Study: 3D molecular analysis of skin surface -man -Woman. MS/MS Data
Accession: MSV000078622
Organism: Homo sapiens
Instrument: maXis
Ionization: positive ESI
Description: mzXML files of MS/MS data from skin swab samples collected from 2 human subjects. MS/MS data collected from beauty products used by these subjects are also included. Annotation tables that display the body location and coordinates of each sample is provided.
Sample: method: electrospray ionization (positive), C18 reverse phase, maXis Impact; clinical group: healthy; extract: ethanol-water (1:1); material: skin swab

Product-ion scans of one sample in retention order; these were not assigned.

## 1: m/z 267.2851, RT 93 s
143.100: 1000
160.109: 250
173.097: 643
179.182: 786
205.956: 107
209.081: 876
209.121: 768
221.955: 589
229.215: 679
250.085: 840
254.187: 554
265.251: 393

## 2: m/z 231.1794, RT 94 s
95.085: 446
116.074: 327
116.089: 191
118.090: 300
121.027: 373
132.103: 1000
139.019: 145
139.108: 355
140.004: 291
144.963: 400
146.964: 345
146.990: 218
151.039: 482
158.960: 536
169.127: 427
171.978: 400
183.011: 409
185.166: 446
187.118: 418
187.977: 309
190.965: 891
191.962: 400
192.975: 391
198.082: 318
207.963: 427
211.138: 382
213.146: 318
214.004: 345
215.130: 309
215.194: 427
228.820: 345
229.010: 245
229.046: 282
229.125: 400
229.149: 882
229.214: 818

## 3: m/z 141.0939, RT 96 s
107.087: 1000
111.048: 824
114.097: 859
121.971: 789
125.097: 737
126.957: 597
139.054: 982

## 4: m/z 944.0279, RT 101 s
198.844: 555
206.227: 133
273.162: 889
309.126: 689
339.920: 800
370.654: 111
433.173: 111
464.258: 644
545.775: 111
671.134: 622
688.799: 467
838.513: 1000
855.855: 822
858.914: 711
865.629: 800
877.037: 289
882.293: 111
926.067: 533
930.062: 378

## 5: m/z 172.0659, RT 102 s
109.956: 271
113.946: 1000
114.095: 625
124.045: 1000
132.004: 813
137.066: 625
142.976: 667
145.100: 729
152.076: 1000
153.099: 875
155.073: 958
156.120: 917

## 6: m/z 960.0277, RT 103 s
197.083: 930
217.935: 884
309.098: 582
364.891: 814
418.842: 1000
462.125: 884
575.037: 349
610.004: 721
635.114: 442
668.178: 535
714.395: 512
722.647: 698
723.889: 419
728.292: 442
808.429: 1000
823.493: 744
828.131: 535
830.452: 837
865.798: 884
867.069: 628
867.497: 721
943.529: 488

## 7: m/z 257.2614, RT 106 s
143.906: 433
156.080: 48
163.074: 394
169.013: 414
175.116: 414
184.057: 452
187.998: 433
196.098: 298
203.115: 365
222.082: 327
229.218: 375
229.809: 212
239.154: 1000
240.153: 289
241.137: 356
255.089: 260
255.121: 308

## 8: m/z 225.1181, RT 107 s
141.962: 326
166.908: 469
171.060: 275
174.027: 541
180.016: 439
185.966: 367
204.001: 337
207.060: 326
207.103: 286
208.181: 357
209.118: 449
223.090: 1000

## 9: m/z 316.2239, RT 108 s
102.091: 686
132.100: 815
147.113: 629
149.060: 772
180.949: 314
221.081: 457
230.029: 429
291.094: 714
296.754: 786
297.959: 386
303.966: 1000
313.216: 643

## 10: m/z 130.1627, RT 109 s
111.079: 330
113.967: 468
128.071: 1000

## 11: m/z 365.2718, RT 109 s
120.081: 592
122.950: 535
132.075: 690
160.144: 423
168.075: 465
176.002: 1000
217.084: 465
232.153: 479
263.023: 733
268.147: 521
275.235: 634
275.879: 690
276.008: 479
277.094: 268
294.130: 648
313.163: 507
341.165: 620
345.801: 70
359.283: 225
363.247: 493

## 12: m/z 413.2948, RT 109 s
97.092: 879
194.010: 788
225.105: 1000
230.119: 576
319.275: 667
320.093: 500
331.019: 758
349.185: 485
354.272: 424
357.008: 515
358.393: 227
375.003: 682
381.304: 485
381.924: 76
388.280: 682
392.207: 621
394.153: 576
409.084: 303
411.337: 531

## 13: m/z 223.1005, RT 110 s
97.971: 787
113.102: 213
119.876: 279
135.088: 705
139.963: 623
145.996: 164
159.965: 754
162.967: 639
168.111: 606
175.076: 590
179.029: 573
181.072: 754
182.086: 885
182.962: 672
187.140: 426
194.118: 1000
205.083: 738
207.065: 738
207.140: 508
221.036: 606
221.072: 721

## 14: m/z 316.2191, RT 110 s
102.091: 840
115.036: 800
136.059: 580
147.115: 1000
158.998: 980
199.097: 480
217.089: 740
255.998: 280
276.134: 880
298.137: 620
300.082: 780
301.141: 680
314.097: 660
314.146: 660
314.358: 520
314.668: 820

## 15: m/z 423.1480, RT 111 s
87.882: 266
114.985: 320
123.039: 391
123.056: 94
124.050: 102
136.082: 391
223.083: 367
225.105: 234
226.155: 266
291.088: 1000
292.089: 367
333.035: 336
334.806: 39
335.123: 289
341.194: 383
343.164: 367
379.200: 289
380.212: 266
385.110: 203
388.229: 289
405.085: 172

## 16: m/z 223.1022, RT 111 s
128.949: 650
137.061: 534
162.114: 800
165.054: 833
169.101: 884
170.995: 567
178.966: 250
200.083: 1000
203.056: 833
203.112: 900
207.105: 817
221.084: 617

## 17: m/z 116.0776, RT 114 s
98.954: 269
113.974: 97
114.057: 409
114.089: 1000
116.075: 581

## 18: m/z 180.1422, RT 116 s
99.939: 683
137.099: 451
141.959: 1000
159.972: 476
161.062: 427
165.093: 232
177.947: 317

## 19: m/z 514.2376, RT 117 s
115.086: 554
167.039: 527
182.169: 662
183.103: 527
185.093: 487
201.030: 635
235.085: 514
237.103: 703
266.127: 689
270.129: 406
271.061: 473
273.133: 473
295.042: 554
299.028: 595
310.033: 743
318.187: 608
319.132: 729
378.136: 446
397.177: 1000
403.045: 459
420.069: 703
425.261: 716
429.045: 406
431.671: 676
456.198: 608
461.291: 473
464.700: 676
481.093: 703
496.128: 729
497.139: 487
501.239: 432
505.213: 811
505.728: 824
512.187: 446
512.264: 446
514.237: 514

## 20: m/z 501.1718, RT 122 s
126.055: 1000
153.996: 500
211.103: 722
223.095: 815
265.070: 741
298.134: 741
299.142: 722
300.151: 371
333.010: 963
375.093: 93
411.265: 611
481.080: 759
492.262: 482
496.785: 704

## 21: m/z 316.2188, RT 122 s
109.044: 433
149.063: 358
151.072: 325
156.073: 292
165.060: 325
167.039: 417
175.076: 208
178.220: 42
209.041: 417
209.118: 300
213.079: 267
214.092: 350
216.128: 383
227.075: 483
228.059: 442
236.971: 308
241.067: 433
245.044: 242
255.989: 325
262.194: 267
265.060: 467
281.084: 375
281.164: 300
283.116: 333
289.030: 333
313.015: 308
316.215: 1000

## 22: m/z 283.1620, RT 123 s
83.969: 430
91.061: 519
103.058: 582
121.102: 494
133.086: 734
151.010: 506
151.086: 595
160.991: 646
167.075: 316
183.100: 582
209.086: 380
210.072: 253
215.205: 620
219.215: 557
221.024: 380
223.097: 468
225.113: 1000
225.249: 608
226.143: 582
232.128: 101
237.229: 506
242.075: 569
248.075: 734
248.241: 569
253.080: 658
264.237: 506
267.154: 696
280.147: 544
281.099: 544
281.137: 835
281.297: 177

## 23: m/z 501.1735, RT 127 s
83.873: 85
122.054: 305
137.057: 678
156.949: 797
173.175: 102
181.046: 763
182.086: 627
195.107: 627
231.858: 729
260.010: 305
285.112: 610
285.157: 712
291.977: 729
303.123: 712
329.016: 644
331.088: 763
349.125: 373
355.051: 576
367.007: 695
388.131: 678
406.087: 474
415.270: 627
433.106: 441
446.482: 102
456.079: 576
481.363: 474
484.175: 288
494.215: 305
498.214: 424
499.151: 1000
499.213: 746
499.285: 661

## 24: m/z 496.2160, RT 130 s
124.996: 143
125.055: 173
133.049: 143
150.039: 194
153.058: 211
154.064: 323
167.075: 173
169.049: 190
170.065: 160
185.081: 1000
197.074: 139
209.082: 646
218.988: 139
223.103: 194
227.085: 303
235.091: 184
251.087: 143
252.202: 160
263.102: 173
264.082: 180
278.135: 184
281.099: 150
285.120: 156
296.041: 160
299.111: 425
309.119: 146
317.124: 235
320.136: 139
327.045: 153
342.078: 156
347.137: 143
385.204: 143
456.126: 146
476.729: 197
493.291: 180
493.901: 170

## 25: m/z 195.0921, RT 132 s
115.058: 708
121.025: 611
125.060: 597
138.065: 472
151.039: 903
152.983: 597
161.057: 431
176.998: 625
192.973: 639
193.064: 681
195.090: 1000

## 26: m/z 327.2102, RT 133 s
125.078: 203
147.041: 123
163.109: 235
177.131: 396
200.098: 315
206.087: 235
213.155: 203
220.862: 182
221.143: 177
231.090: 177
233.942: 214
237.119: 187
237.996: 203
243.036: 118
249.136: 182
267.281: 203
275.133: 225
283.186: 315
285.274: 251
288.198: 198
307.135: 86
312.210: 241
318.049: 267
321.184: 225
323.667: 53
325.128: 203
325.164: 502
325.194: 235
325.219: 278
325.273: 166
327.209: 1000

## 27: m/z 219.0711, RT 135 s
99.004: 712
118.995: 96
131.003: 616
155.105: 534
167.103: 781
182.086: 329
183.081: 411
185.114: 356
185.957: 630
197.936: 603
199.158: 411
209.089: 548
217.104: 1000

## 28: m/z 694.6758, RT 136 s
110.077: 667
116.053: 551
116.070: 744
159.090: 949
188.102: 667
197.097: 564
251.125: 705
266.169: 577
270.008: 628
284.987: 718
311.148: 577
316.111: 641
411.168: 526
454.215: 564
456.206: 667
461.227: 590
504.667: 564
507.590: 820
509.251: 603
512.241: 628
605.496: 564
628.895: 962
629.295: 769
629.494: 705
641.479: 641
649.326: 885
653.506: 1000
661.354: 911
683.664: 539
689.303: 564
689.786: 603
692.309: 551
692.711: 654

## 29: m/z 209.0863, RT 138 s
95.085: 263
105.029: 245
119.154: 240
153.091: 305
155.120: 84
169.088: 245
169.121: 228
170.031: 198
174.995: 198
175.105: 263
176.113: 341
178.067: 204
178.897: 210
179.032: 150
180.064: 210
187.900: 251
207.051: 144
209.083: 1000

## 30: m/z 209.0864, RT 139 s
98.978: 709
125.983: 654
130.902: 564
136.052: 582
146.096: 891
149.092: 909
151.047: 909
175.116: 1000
188.031: 1000
194.060: 727
195.126: 945

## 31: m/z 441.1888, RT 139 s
128.981: 470
136.075: 588
175.783: 544
183.073: 897
209.084: 456
210.080: 662
225.052: 1000
242.081: 544
247.082: 441
255.114: 500
259.074: 544
259.167: 559
263.145: 515
279.119: 618
301.117: 544
303.110: 500
312.118: 676
322.737: 544
334.137: 235
335.127: 588
335.280: 662
347.194: 676
358.118: 779
358.257: 162
359.192: 515
377.150: 456
380.294: 515
389.776: 544
405.165: 853
411.184: 426
413.500: 750
428.258: 588
439.129: 426
439.187: 603
439.262: 250

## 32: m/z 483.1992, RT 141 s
95.068: 359
114.101: 305
116.029: 267
132.071: 305
173.099: 374
186.088: 344
197.091: 282
198.051: 290
207.086: 351
211.077: 336
218.055: 374
220.091: 359
245.106: 321
251.129: 359
251.166: 252
267.125: 359
273.080: 328
277.117: 275
282.102: 351
283.062: 412
283.151: 443
288.056: 275
295.114: 260
301.100: 321
319.090: 275
319.122: 267
329.067: 252
402.202: 382
423.199: 267
434.151: 344
439.162: 374
455.926: 534
465.129: 282
479.858: 412
480.294: 290
483.196: 1000

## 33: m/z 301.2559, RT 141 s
105.064: 70
115.007: 360
124.991: 450
128.049: 480
130.069: 440
165.061: 520
167.073: 470
178.019: 190
184.084: 190
186.082: 600
188.091: 370
193.141: 480
193.817: 200
195.029: 370
203.135: 490
211.013: 340
216.117: 430
216.972: 370
228.158: 1000
234.167: 630
241.066: 470
246.157: 380
251.128: 460
259.058: 440
260.180: 350
268.192: 210
268.704: 220
282.253: 370
284.168: 360
287.334: 400
299.114: 440
299.148: 400

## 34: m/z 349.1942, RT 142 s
98.980: 469
107.046: 345
120.931: 398
121.043: 584
121.099: 478
125.062: 443
146.041: 398
151.096: 425
181.070: 354
185.087: 239
187.110: 381
192.994: 451
193.163: 416
194.066: 301
211.077: 1000
241.073: 292
246.979: 363
247.111: 469
249.010: 292
253.081: 416
270.200: 407
286.097: 266
293.114: 345
294.124: 381
294.332: 416
306.107: 443
308.962: 487
311.176: 301
312.135: 363
315.117: 319
328.082: 230
331.142: 319
347.157: 425

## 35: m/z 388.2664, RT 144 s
95.087: 83
111.048: 100
120.092: 78
133.087: 81
136.075: 106
148.070: 87
148.095: 85
156.103: 109
157.064: 85
160.878: 81
177.113: 224
207.136: 370
207.160: 83
208.146: 100
217.145: 80
219.132: 80
221.141: 109
229.115: 126
254.149: 91
257.171: 93
261.176: 80
278.062: 104
283.177: 83
306.159: 85
309.191: 102
313.744: 109
320.004: 81
327.210: 124
341.194: 93
355.089: 81
371.226: 1000
371.291: 109
372.229: 400
373.240: 139
381.140: 83
386.234: 109

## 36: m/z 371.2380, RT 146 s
121.104: 459
144.090: 241
149.138: 226
150.134: 466
155.003: 286
158.093: 361
165.054: 376
174.164: 278
175.074: 271
177.111: 338
184.073: 263
187.129: 376
209.150: 256
216.899: 135
217.084: 218
243.051: 301
246.832: 203
252.069: 271
252.897: 376
255.044: 271
267.063: 180
271.094: 308
282.072: 338
303.092: 195
312.171: 331
326.165: 368
334.101: 226
336.192: 391
343.673: 323
345.280: 384
351.106: 286
354.156: 767
356.072: 316
362.674: 113
369.204: 286
371.233: 1000

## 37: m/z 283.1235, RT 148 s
114.093: 450
115.075: 488
121.082: 450
128.002: 512
133.086: 313
141.084: 588
143.086: 538
152.071: 375
165.062: 425
170.951: 388
175.116: 363
185.115: 550
191.183: 650
193.136: 600
205.006: 538
211.094: 538
215.100: 638
221.122: 538
232.141: 438
239.115: 388
245.228: 700
247.133: 475
248.135: 425
249.114: 562
258.172: 475
265.141: 938
265.248: 512
268.082: 613
281.101: 363
281.139: 1000

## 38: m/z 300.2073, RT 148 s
123.134: 477
144.090: 535
145.050: 674
159.093: 442
192.848: 372
193.139: 686
193.916: 418
197.125: 407
201.124: 674
209.084: 604
230.035: 465
230.083: 465
239.090: 349
239.235: 418
241.138: 465
242.980: 326
245.153: 337
249.101: 477
257.249: 453
259.247: 511
263.065: 430
267.118: 686
267.274: 337
268.238: 593
269.073: 326
277.161: 477
280.127: 581
281.097: 477
283.186: 511
285.136: 1000
294.059: 500
298.254: 430

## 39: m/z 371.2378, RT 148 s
129.103: 383
133.090: 313
134.089: 304
136.113: 444
151.035: 452
167.081: 383
169.805: 531
183.100: 426
198.892: 452
221.043: 374
221.140: 374
239.152: 270
255.121: 296
257.019: 304
259.106: 444
267.125: 374
271.121: 452
279.089: 348
281.017: 348
297.956: 331
301.045: 278
309.109: 452
311.303: 400
313.096: 496
324.083: 304
327.208: 496
333.250: 504
336.174: 400
352.133: 365
353.224: 278
355.197: 287
367.866: 435
368.202: 304
369.164: 313
369.190: 1000
369.225: 287

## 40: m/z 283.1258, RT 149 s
111.082: 326
135.130: 358
143.129: 537
144.107: 305
147.116: 537
151.045: 516
153.128: 526
156.078: 474
156.994: 495
158.103: 410
174.950: 484
181.118: 537
183.108: 632
197.053: 390
201.759: 674
207.104: 442
209.075: 369
211.939: 295
220.892: 379
223.089: 453
223.133: 421
225.044: 579
229.118: 358
231.138: 505
237.021: 421
244.054: 337
247.142: 505
259.074: 484
259.154: 505
263.071: 358
265.149: 474
278.703: 337
281.094: 474
281.134: 1000
